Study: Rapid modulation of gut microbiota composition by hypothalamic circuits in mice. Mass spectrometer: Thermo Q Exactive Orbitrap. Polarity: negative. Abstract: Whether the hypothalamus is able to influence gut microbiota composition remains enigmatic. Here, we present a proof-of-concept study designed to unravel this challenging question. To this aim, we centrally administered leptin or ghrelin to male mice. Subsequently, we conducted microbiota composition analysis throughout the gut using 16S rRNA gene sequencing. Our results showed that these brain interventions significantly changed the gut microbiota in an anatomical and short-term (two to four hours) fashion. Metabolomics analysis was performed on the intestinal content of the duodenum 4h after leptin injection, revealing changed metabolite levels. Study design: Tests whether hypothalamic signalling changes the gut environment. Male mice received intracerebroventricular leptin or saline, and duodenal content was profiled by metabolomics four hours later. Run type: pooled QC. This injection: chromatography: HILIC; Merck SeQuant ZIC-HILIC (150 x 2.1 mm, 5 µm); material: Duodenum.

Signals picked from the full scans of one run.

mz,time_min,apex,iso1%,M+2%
182.9987,14.67,9.7e4,-,-
317.0102,14.67,8.8e4,-,-
220.0329,14.67,8.3e4,-,-
428.1205,14.67,7.8e4,-,-
72.9933,14.67,7.3e4,-,-
103.0048,14.67,5.5e4,-,-
181.0378,14.67,5.3e4,-,-
306.0418,14.67,4.9e4,-,-
78.9584,14.67,4.7e4,-,-
310.9316,14.67,4.5e4,-,-
373.9949,14.67,3.7e4,-,-
611.1884,14.67,3.5e4,-,-
229.0619,14.72,4.3e4,-,-
507.1179,14.72,4.1e4,-,-
267.1459,14.78,2.5e5,-,-
144.9929,14.78,2.8e4,-,-
118.0061,14.78,2.8e4,-,-
245.0544,14.83,3.4e5,-,-
296.0517,14.83,2.6e5,-,-
246.9877,14.83,8.7e4,-,-
296.9815,14.83,8.0e4,-,-
91.0226,14.83,7.1e4,-,-
272.0902,14.83,6.2e4,-,-
255.0098,14.83,6.1e4,-,-
313.0416,14.83,4.8e4,-,-
78.9593,14.83,4.7e4,-,-
547.1040,14.83,3.5e4,-,-
239.0775,14.83,3.0e4,-,-
253.1305,14.88,2.2e5,-,-
192.0344,14.88,8.7e4,-,-
364.0394,14.88,6.5e4,-,-
191.0205,14.88,4.7e4,-,-
320.1731,14.88,3.7e4,-,-
73.0296,14.88,3.1e4,-,-
96.9610,14.94,6.3e5,-,-
91.0148,14.94,1.5e5,-,-
148.0450,14.94,1.3e5,-,-
354.1784,14.94,1.1e5,-,-
372.2256,14.94,9.9e4,-,-
329.2199,14.94,5.2e4,-,-
232.9319,14.99,2.0e5,20,-
187.9426,14.99,1.6e5,-,-
229.9375,14.99,8.8e4,-,-
186.9344,14.99,3.3e4,-,-
390.8703,14.99,3.2e4,-,-
145.0882,14.99,2.5e4,-,-
98.9568,15.04,7.2e5,-,-
196.9319,15.04,7.1e5,-,-
280.0261,15.04,3.8e5,-,-
377.9937,15.04,3.1e5,-,-
98.9653,15.04,1.4e5,-,-
497.9422,15.04,8.9e4,-,-
185.0939,15.04,5.6e4,-,-
294.8524,15.04,4.5e4,-,-
135.0519,15.04,4.5e4,-,-
188.9825,15.04,3.8e4,-,-
172.0990,15.04,3.3e4,-,-
195.9276,15.10,6.9e5,-,-
174.9383,15.10,5.7e5,-,-
314.8767,15.10,4.9e5,-,-
132.8691,15.10,4.6e5,-,-
90.9812,15.10,4.3e5,-,-
164.9485,15.10,3.6e5,-,-
176.9178,15.10,2.1e5,-,-
336.8588,15.10,1.8e5,-,-
197.8086,15.10,1.5e5,-,-
230.9821,15.10,1.3e5,-,-
97.9605,15.10,1.2e5,-,-
159.0787,15.10,1.2e5,-,-
232.8834,15.10,1.1e5,-,-
218.9057,15.10,1.1e5,-,-
213.1250,15.10,4.7e4,-,-
166.0155,15.10,2.8e4,-,-
237.8883,15.15,2.2e5,27,-
124.9852,15.15,1.6e5,-,-
88.9886,15.15,7.0e4,-,-
284.8967,15.15,5.3e4,-,-
249.9423,15.15,5.3e4,-,-
267.9525,15.15,4.9e4,-,-
136.8644,15.20,1.4e5,-,-
159.9664,15.20,8.6e4,-,-
264.8722,15.20,3.9e4,-,-
182.9237,15.20,2.7e4,-,-
181.9386,15.26,3.3e5,-,-
255.8221,15.26,1.1e5,-,-
286.1884,15.26,1.0e5,-,-
257.8192,15.26,9.0e4,-,-
90.9922,15.26,7.2e4,-,-
118.0241,15.26,4.7e4,-,-
216.9193,15.26,3.7e4,-,-
248.9220,15.31,3.3e5,-,-
134.8663,15.31,2.6e5,-,-
154.9199,15.31,9.3e4,-,-
135.9722,15.31,6.1e4,-,-
134.0010,15.31,3.1e4,-,-
186.9303,15.36,7.7e4,-,-
400.2794,15.36,4.1e4,-,-
115.0162,15.36,3.7e4,-,-
112.0417,15.42,4.6e4,-,-
82.9547,15.42,3.9e4,-,-
68.9958,15.47,3.4e5,-,-
164.9581,15.47,7.9e4,-,-
329.2197,15.47,7.1e4,-,-
221.9032,15.47,4.8e4,-,-
61.9864,15.47,4.7e4,-,-
114.9911,15.47,4.6e4,-,-
117.0572,15.47,4.4e4,-,-
186.8984,15.47,3.8e4,-,-
258.1820,15.52,3.3e5,-,-
90.9801,15.52,2.0e5,-,-
175.0258,15.52,1.4e5,-,-
229.0050,15.52,8.3e4,-,-
159.9804,15.52,7.0e4,-,-
359.2304,15.52,4.6e4,-,-
157.0517,15.52,2.6e4,-,-
180.9007,15.58,5.7e4,-,-
159.0674,15.58,5.5e4,-,-
154.0587,15.58,2.4e4,-,-
169.0516,15.63,1.2e5,-,-
161.8769,15.63,1.1e5,-,-
160.9772,15.63,9.7e4,-,-
381.1896,15.63,5.9e4,-,-
243.8992,15.63,5.1e4,-,-
310.9321,15.63,4.0e4,-,-
162.9836,15.63,3.8e4,-,-
194.9245,15.63,3.0e4,-,-
236.9537,15.63,2.9e4,-,-
90.9821,15.68,2.0e5,-,-
158.8477,15.68,1.1e5,-,-
226.9665,15.68,8.0e4,-,-
166.8342,15.68,6.2e4,-,-
129.0330,15.68,4.9e4,-,-
116.9085,15.68,3.8e4,-,-
169.0630,15.68,3.7e4,-,-
143.0725,15.68,3.1e4,-,-
114.0208,15.68,3.0e4,-,-
107.9951,15.74,6.2e4,-,-
82.9467,15.74,4.7e4,-,-
148.9508,15.74,4.0e4,-,-
294.9534,15.74,3.6e4,-,-
216.8774,15.79,2.0e5,-,-
130.9849,15.79,6.3e4,-,-
84.0097,15.79,4.7e4,-,-
62.9854,15.79,4.6e4,-,-
144.9929,15.79,3.7e4,-,-
275.9058,15.79,2.8e4,-,-
121.0055,15.79,2.5e4,-,-
164.8371,15.85,4.9e5,-,-
91.0277,15.85,4.1e5,-,-
235.9540,15.85,2.3e5,-,-
159.8797,15.85,1.7e5,-,-
174.0029,15.85,1.1e5,-,-
241.8992,15.85,9.9e4,-,-
170.8718,15.85,6.0e4,-,-
125.0258,15.85,5.5e4,-,-
212.8854,15.85,4.8e4,-,-
181.9481,15.85,4.4e4,-,-
243.9564,15.85,4.2e4,-,-
218.0360,15.85,3.2e4,-,-
214.8806,15.90,6.3e5,-,-
158.9797,15.90,6.1e5,-,-
185.8666,15.90,1.5e5,-,-
345.2149,15.90,1.3e5,-,-
141.8691,15.90,8.2e4,-,-
248.9605,15.90,7.0e4,-,-
209.9496,15.90,6.8e4,-,-
188.8623,15.90,6.4e4,-,-
254.0154,15.90,6.4e4,-,-
174.0418,15.90,5.4e4,-,-
143.8662,15.90,4.9e4,-,-
289.0676,15.90,4.0e4,-,-
147.9642,15.90,3.6e4,-,-
140.0131,15.90,3.2e4,-,-
265.9508,15.90,3.2e4,-,-
157.0129,15.95,1.6e5,-,-
90.9942,15.95,1.4e5,-,-
182.9977,15.95,1.2e5,-,-
175.9697,15.95,1.0e5,-,-
229.0051,15.95,9.9e4,-,-
84.9437,15.95,4.2e4,-,-
467.3015,15.95,3.8e4,-,-
103.0049,15.95,3.3e4,-,-
666.1639,15.95,2.8e4,-,-
243.0095,15.95,2.4e4,-,-
258.1820,16.00,3.1e5,-,-
211.9143,16.00,4.5e4,-,-
178.9782,16.00,3.5e4,-,-
190.0190,16.00,3.0e4,-,-
91.0279,16.06,4.2e5,-,-
257.0715,16.06,2.2e5,-,-
182.9976,16.06,1.2e5,-,-
137.0368,16.11,5.7e4,-,-
309.1316,16.17,4.5e5,-,-
226.0697,16.17,4.1e5,-,-
222.0501,16.17,3.7e5,-,-
239.0402,16.17,3.5e5,-,-
331.1137,16.17,2.4e5,-,-
318.1429,16.17,1.9e5,-,-
190.0397,16.17,1.8e5,-,-
155.0604,16.17,1.4e5,-,-
212.0215,16.17,1.2e5,-,-
231.0611,16.17,1.1e5,-,-
162.0711,16.17,1.1e5,-,-
248.0509,16.17,9.7e4,-,-
274.0112,16.17,7.7e4,-,-
253.9869,16.17,6.8e4,-,-
290.0368,16.17,5.9e4,-,-
136.0527,16.17,3.6e4,-,-
171.0075,16.17,2.3e4,-,-
68.9958,16.22,2.9e5,-,-
126.0210,16.22,4.8e4,-,-
134.0009,16.22,4.0e4,-,-
116.0728,16.22,3.7e4,-,-
221.0324,16.27,2.9e4,-,-
167.0472,16.27,2.4e4,-,-
229.0056,16.33,8.6e4,-,-
325.2387,16.33,3.2e4,-,-
177.0415,16.33,3.1e4,-,-
109.0420,16.38,6.8e4,-,-
450.2854,16.38,3.7e4,-,-
154.9998,16.38,3.1e4,-,-
144.9246,16.38,3.0e4,-,-
310.9318,16.38,2.9e4,-,-
182.9970,16.43,1.0e5,-,-
94.0122,16.43,6.7e4,-,-
96.0100,16.43,6.5e4,-,-
118.9053,16.43,3.4e4,-,-
219.1103,16.49,4.9e5,-,-
241.0920,16.49,4.2e5,-,-
68.9958,16.49,3.5e5,-,-
131.0839,16.49,3.1e5,-,-
183.1135,16.49,2.9e5,-,-
236.1004,16.49,2.5e5,-,-
533.1050,16.49,2.2e5,-,-
273.0201,16.49,2.1e5,-,-
345.2147,16.49,1.1e5,-,-
209.0816,16.49,8.9e4,-,-
185.0131,16.49,7.4e4,-,-
299.0961,16.49,6.4e4,-,-
258.0816,16.54,1.3e5,-,-
309.0793,16.54,7.7e4,-,-
143.0725,16.54,3.5e4,-,-
400.2792,16.54,3.5e4,-,-
91.0272,16.59,3.7e5,-,-
172.9588,16.59,8.0e4,-,-
61.9865,16.65,7.0e4,-,-
272.1727,16.65,6.2e4,-,-
82.9466,16.65,4.6e4,-,-
162.9835,16.65,3.0e4,-,-
208.0549,16.65,2.7e4,-,-
213.9115,16.65,2.5e4,-,-
90.9814,16.70,4.1e5,-,-
255.1098,16.70,1.9e5,-,-
214.8806,16.75,5.9e5,-,-
164.8371,16.75,4.3e5,-,-
248.9219,16.75,1.9e5,-,-
216.8774,16.75,1.7e5,-,-
191.8561,16.75,1.7e5,-,-
159.8797,16.75,1.4e5,-,-
91.0164,16.75,1.4e5,-,-
197.8905,16.75,6.2e4,-,-
288.0946,16.81,8.6e4,-,-
568.3107,16.81,7.4e4,-,-
142.9829,16.81,7.0e4,-,-
88.0046,16.81,3.8e4,-,-
146.9841,16.81,3.2e4,-,-
173.0577,16.81,2.8e4,-,-
104.9551,16.86,7.1e4,-,-
235.9539,16.92,4.4e5,-,-
236.9535,16.92,5.1e4,-,-
313.0983,16.92,4.0e4,-,-
145.0994,16.97,2.7e5,-,-
208.9352,16.97,1.0e5,-,-
291.0282,16.97,7.9e4,-,-
210.9322,16.97,3.8e4,-,-
144.0465,17.02,4.1e4,-,-
68.9958,17.08,3.4e5,-,-
160.0626,17.08,4.1e4,-,-
154.9200,17.08,3.8e4,-,-
245.0545,17.08,3.6e4,-,-
467.3013,17.08,3.3e4,-,-
105.0205,17.13,6.4e5,-,-
90.9811,17.13,4.7e5,-,-
102.0206,17.13,3.3e5,-,-
142.0521,17.13,2.8e5,-,-
165.0427,17.13,1.7e5,-,-
225.0998,17.13,1.6e5,-,-
122.0261,17.13,1.1e5,-,-
229.0057,17.13,9.8e4,-,-
201.1251,17.13,9.7e4,-,-
187.0984,17.13,9.2e4,-,-
126.0321,17.13,8.5e4,-,-
137.0256,17.13,7.1e4,-,-
129.0328,17.13,5.7e4,-,-
173.0941,17.13,5.6e4,-,-
174.0418,17.13,5.6e4,-,-
156.0676,17.13,5.0e4,-,-
140.0366,17.13,4.8e4,-,-
165.0567,17.13,3.4e4,-,-
142.9762,17.13,3.0e4,-,-
112.0417,17.18,4.8e4,-,-
220.9627,17.18,4.3e4,-,-
118.0240,17.18,3.6e4,-,-
68.9958,17.24,3.2e5,-,-
255.1099,17.24,2.4e5,-,-
90.9822,17.24,1.7e5,-,-
237.9504,17.24,5.0e4,-,-
88.9886,17.24,4.5e4,-,-
188.9339,17.24,4.3e4,-,-
189.8655,17.24,3.7e4,-,-
209.0673,17.29,2.0e5,-,-
148.0449,17.29,1.9e5,-,-
197.0675,17.29,4.7e4,-,-
154.0586,17.29,4.6e4,-,-
144.9246,17.29,3.6e4,-,-
221.9031,17.29,3.5e4,-,-
151.0623,17.29,3.0e4,-,-
144.9929,17.34,3.4e4,-,-
182.9978,17.40,1.1e5,-,-
187.9352,17.40,4.6e4,-,-
91.0138,17.45,1.6e5,-,-
96.0100,17.45,5.6e4,-,-
91.0290,17.50,2.7e5,-,-
146.9246,17.50,4.1e4,-,-
194.0830,17.56,5.8e4,-,-
217.9922,17.56,5.2e4,-,-
138.8614,17.56,3.1e4,-,-
177.0414,17.56,3.0e4,-,-
248.9219,17.61,1.8e5,-,-
91.0213,17.61,8.8e4,-,-
90.9899,17.61,8.6e4,-,-
229.0060,17.61,7.5e4,-,-
164.9581,17.61,6.5e4,-,-
69.0095,17.61,4.3e4,-,-
467.3018,17.61,3.5e4,-,-
400.2790,17.61,3.5e4,-,-
172.9423,17.61,3.3e4,-,-
171.0074,17.61,3.0e4,-,-
241.0945,17.66,1.5e5,-,-
91.0227,17.66,6.5e4,-,-
61.9864,17.66,5.3e4,-,-
154.9294,17.66,3.9e4,-,-
114.9911,17.66,3.8e4,-,-
68.9958,17.72,3.4e5,-,-
211.0843,17.72,1.5e5,-,-
268.1049,17.72,1.2e5,-,-
159.9731,17.72,8.3e4,-,-
401.2916,17.72,2.6e4,-,-
121.0307,17.77,1.7e5,-,-
229.0059,17.77,6.9e4,-,-
190.0189,17.77,4.5e4,-,-
451.2703,17.77,2.3e4,-,-
164.8371,17.82,7.8e5,-,-
181.9482,17.82,6.2e4,-,-
118.9053,17.82,5.9e4,-,-
176.9179,17.82,5.3e4,-,-
299.9190,17.82,4.5e4,-,-
254.0153,17.88,4.9e4,-,-
343.8938,17.88,3.8e4,-,-
196.9476,17.88,3.7e4,-,-
244.1415,17.93,9.6e4,-,-
221.9033,17.93,3.2e4,-,-
213.1248,17.93,3.1e4,-,-
185.0575,17.93,3.0e4,-,-
75.0090,17.98,4.9e5,-,-
235.9265,17.98,4.7e4,-,-
90.9814,18.04,5.2e5,-,-
102.0206,18.04,3.2e5,-,-
68.9958,18.04,3.1e5,-,-
175.0258,18.04,8.1e4,-,-
82.9465,18.04,4.0e4,-,-
187.8738,18.04,3.8e4,-,-
156.0676,18.04,3.8e4,-,-
155.0474,18.04,3.3e4,-,-
113.0258,18.09,5.9e4,-,-
325.2389,18.09,3.3e4,-,-
182.9809,18.15,9.2e4,-,-
303.1670,18.15,7.9e4,-,-
347.1940,18.15,7.3e4,-,-
96.0100,18.15,4.8e4,-,-
84.0097,18.15,4.8e4,-,-
181.0378,18.15,4.2e4,-,-
92.9287,18.20,5.6e4,-,-
141.8690,18.25,1.5e5,-,-
211.9142,18.25,7.5e4,-,-
375.2756,18.25,7.3e4,-,-
229.9374,18.25,4.1e4,-,-
248.9604,18.31,8.8e4,-,-
144.9929,18.31,4.0e4,-,-
183.8492,18.31,3.7e4,-,-
170.8343,18.31,3.1e4,-,-
192.0675,18.36,5.6e4,-,-
180.0675,18.36,5.3e4,-,-
126.0210,18.36,4.3e4,-,-
139.0049,18.36,3.6e4,-,-
182.9974,18.41,1.0e5,-,-
309.1416,18.41,7.2e4,-,-
226.0654,18.41,4.2e4,-,-
216.8837,18.41,3.5e4,-,-
140.0366,18.41,3.5e4,-,-
